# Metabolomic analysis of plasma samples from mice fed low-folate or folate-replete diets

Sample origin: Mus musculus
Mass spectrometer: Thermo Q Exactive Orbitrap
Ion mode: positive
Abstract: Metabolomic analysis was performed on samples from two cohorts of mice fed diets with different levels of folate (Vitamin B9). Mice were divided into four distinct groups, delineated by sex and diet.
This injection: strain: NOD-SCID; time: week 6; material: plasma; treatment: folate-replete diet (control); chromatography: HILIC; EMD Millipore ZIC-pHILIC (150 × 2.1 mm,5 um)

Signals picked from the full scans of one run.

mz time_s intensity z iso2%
872.768 243 1.6e5 - -
136.087 243 1.4e5 - -
139.075 243 1.3e5 - -
132.044 243 1.2e5 - -
265.097 244 3.6e5 - -
313.176 244 3.5e5 - -
874.784 244 2.5e5 1 -
690.617 244 2.2e5 1 -
900.799 244 1.6e5 - -
249.102 244 1.4e5 - -
247.087 244 1.3e5 - -
170.081 244 1.0e5 - -
299.007 244 8.4e4 - -
147.055 244 6.9e4 - -
224.092 245 7.9e5 - -
257.981 245 6.8e5 1 -
188.071 245 2.5e5 - -
133.052 245 2.4e5 - -
261.144 245 2.1e5 - -
240.142 245 1.8e5 - -
255.134 245 1.6e5 - -
156.042 245 1.0e5 - -
147.044 245 9.7e4 - -
268.104 245 8.8e4 - -
257.165 245 7.7e4 - -
103.087 246 4.8e5 - -
182.081 246 3.6e5 - -
178.086 246 3.4e5 - -
122.071 246 2.1e5 - -
151.087 246 1.8e5 - -
227.103 246 1.5e5 - -
171.138 246 1.4e5 - -
208.097 246 1.1e5 - -
240.123 246 8.0e4 - -
492.972 246 7.9e4 - -
87.055 246 7.5e4 - -
383.217 248 7.8e5 - -
276.196 248 4.6e5 - -
365.207 248 4.3e5 - -
876.798 248 2.0e5 - -
273.954 248 1.8e5 - -
898.783 248 1.8e5 - -
318.938 248 1.4e5 - -
243.134 248 1.3e5 - -
469.068 248 1.2e5 - -
848.767 248 1.1e5 1 -
140.071 248 9.7e4 - -
218.082 248 9.4e4 - -
401.247 248 9.2e4 - -
90.066 248 8.5e4 - -
897.771 248 8.1e4 - -
666.618 248 7.5e4 - -
136.076 249 7.4e5 1 -
193.134 249 3.1e5 - -
430.380 249 1.6e5 - -
165.055 249 1.1e5 - -
336.180 249 6.7e4 - -
190.108 250 1.9e5 - -
225.095 250 1.1e5 - -
251.077 250 1.0e5 - -
148.097 250 6.9e4 - -
262.201 251 1.7e5 - -
243.149 251 1.0e5 - -
174.113 251 9.2e4 - -
128.107 251 9.1e4 - -
197.129 252 7.8e5 1 -
257.113 253 4.2e5 1 -
180.102 253 1.1e5 - -
149.071 253 7.5e4 - -
172.097 255 4.7e5 - -
290.135 255 1.2e5 - -
251.047 255 9.9e4 - -
246.074 255 9.0e4 - -
172.043 255 8.9e4 - -
154.123 255 7.2e4 - -
173.117 256 1.1e5 - -
87.510 256 9.1e4 - -
85.076 257 8.1e5 - -
258.108 257 2.0e5 - -
212.082 257 1.4e5 - -
391.960 257 1.3e5 - -
146.118 257 1.3e5 - -
186.160 257 7.1e4 - -
84.044 258 1.1e6 - -
112.051 258 4.8e5 - -
115.058 258 1.7e5 - -
212.011 258 1.3e5 - -
800.615 258 8.5e4 - -
189.123 258 8.0e4 - -
90.066 258 7.4e4 - -
162.076 259 9.7e5 1 -
84.508 259 9.4e4 - -
88.039 259 9.2e4 - -
621.063 259 7.0e4 - -
172.133 261 8.8e5 - -
180.077 261 1.3e5 - -
100.112 261 1.2e5 - -
128.954 261 1.2e5 - -
154.050 261 1.2e5 - -
219.098 261 7.5e4 - -
